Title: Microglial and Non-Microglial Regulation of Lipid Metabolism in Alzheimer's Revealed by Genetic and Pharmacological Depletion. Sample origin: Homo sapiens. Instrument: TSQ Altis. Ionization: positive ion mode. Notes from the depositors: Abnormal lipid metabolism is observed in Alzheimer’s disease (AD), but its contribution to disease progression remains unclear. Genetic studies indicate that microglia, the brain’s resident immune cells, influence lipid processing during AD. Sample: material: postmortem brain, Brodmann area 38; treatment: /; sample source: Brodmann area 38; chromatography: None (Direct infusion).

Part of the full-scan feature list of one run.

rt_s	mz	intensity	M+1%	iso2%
2	776.4	5.1e5	-	-
4	610.5	1.9e5	-	-
4	594.4	1.4e5	-	-
4	589.8	9.9e5	-	-
4	580.8	2.1e5	-	-
4	741.9	6.1e4	-	-
6	621.9	2.4e5	-	-
6	827.2	9.0e4	-	-
6	798.9	4.9e4	-	-
7	596.0	1.2e5	-	-
7	523.0	1.1e5	-	-
7	702.0	8.9e4	-	-
7	826.0	5.2e4	-	-
7	527.6	1.7e5	-	-
8	518.6	2.3e5	-	-
8	486.5	1.1e5	-	-
8	699.9	1.0e5	-	-
8	800.9	6.9e4	-	-
9	491.9	4.2e5	-	-
9	601.8	9.1e4	-	-
9	794.9	6.5e4	-	-
10	526.8	3.0e5	-	-
10	717.7	1.8e5	-	-
10	700.7	8.7e4	-	-
10	620.1	6.1e5	-	-
10	575.1	5.0e5	-	-
10	594.8	1.4e5	-	-
10	673.0	1.2e5	-	-
10	690.0	7.6e4	-	-
10	566.0	6.1e4	-	-
11	671.5	9.4e4	-	-
11	846.9	6.2e4	-	-
11	767.9	3.6e4	-	-
12	640.1	2.9e5	-	-
12	579.9	1.6e5	-	-
13	590.1	7.1e5	-	-
13	558.9	6.5e4	-	-
14	519.0	2.4e5	-	-
14	741.7	6.0e4	-	-
14	769.7	5.1e4	-	-
15	719.8	6.3e4	-	-
